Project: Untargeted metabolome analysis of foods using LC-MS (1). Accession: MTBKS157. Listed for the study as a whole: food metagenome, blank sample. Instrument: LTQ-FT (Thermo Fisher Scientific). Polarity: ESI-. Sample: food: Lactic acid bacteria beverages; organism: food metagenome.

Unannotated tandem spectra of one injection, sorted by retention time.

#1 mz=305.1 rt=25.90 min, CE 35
m/z=113.0; rel=13 | m/z=143.0; rel=35 | m/z=161.1; rel=16 | m/z=179.0; rel=36 | m/z=209.0; rel=22 | m/z=214.9; rel=11 | m/z=233.0; rel=24 | m/z=259.0; rel=100 | m/z=261.1; rel=12 | m/z=277.1; rel=18

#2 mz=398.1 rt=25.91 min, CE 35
m/z=114.0; rel=6 | m/z=173.1; rel=7 | m/z=218.0; rel=100 | m/z=233.1; rel=8 | m/z=254.0; rel=9 | m/z=306.2; rel=13 | m/z=308.2; rel=9 | m/z=330.2; rel=6 | m/z=351.4; rel=9 | m/z=361.9; rel=7

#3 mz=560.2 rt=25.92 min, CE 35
m/z=218.1; rel=100 | m/z=398.0; rel=13 | m/z=433.0; rel=6 | m/z=470.5; rel=12 | m/z=487.4; rel=6 | m/z=488.2; rel=16 | m/z=500.4; rel=8 | m/z=514.2; rel=4 | m/z=517.2; rel=4 | m/z=541.8; rel=5

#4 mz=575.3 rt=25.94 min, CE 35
m/z=485.1; rel=3 | m/z=487.4; rel=14 | m/z=501.4; rel=6 | m/z=513.3; rel=6 | m/z=531.3; rel=100 | m/z=545.4; rel=7 | m/z=557.3; rel=5

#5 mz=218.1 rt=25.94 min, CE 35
m/z=113.9; rel=100 | m/z=158.0; rel=3

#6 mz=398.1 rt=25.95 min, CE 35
m/z=114.2; rel=5 | m/z=218.1; rel=100 | m/z=307.4; rel=8 | m/z=324.2; rel=10 | m/z=325.9; rel=3 | m/z=338.2; rel=6 | m/z=350.6; rel=8 | m/z=354.0; rel=5 | m/z=370.3; rel=4 | m/z=380.0; rel=8

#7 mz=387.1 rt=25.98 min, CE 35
m/z=341.2; rel=100

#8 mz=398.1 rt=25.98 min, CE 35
m/z=158.1; rel=9 | m/z=192.1; rel=6 | m/z=218.1; rel=100 | m/z=308.2; rel=8 | m/z=324.2; rel=5 | m/z=334.9; rel=4 | m/z=342.2; rel=3 | m/z=351.6; rel=5 | m/z=362.2; rel=5 | m/z=380.0; rel=10

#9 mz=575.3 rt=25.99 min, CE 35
m/z=485.0; rel=3 | m/z=487.4; rel=14 | m/z=501.4; rel=6 | m/z=513.4; rel=5 | m/z=531.4; rel=100 | m/z=545.4; rel=8 | m/z=557.3; rel=5

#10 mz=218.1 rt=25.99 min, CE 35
m/z=113.9; rel=100 | m/z=158.0; rel=5 | m/z=173.8; rel=3

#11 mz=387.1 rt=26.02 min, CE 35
m/z=341.1; rel=100

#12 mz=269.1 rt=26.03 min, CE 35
m/z=89.0; rel=41 | m/z=143.0; rel=3 | m/z=161.1; rel=7 | m/z=179.0; rel=100 | m/z=208.9; rel=3 | m/z=225.1; rel=3 | m/z=239.1; rel=4
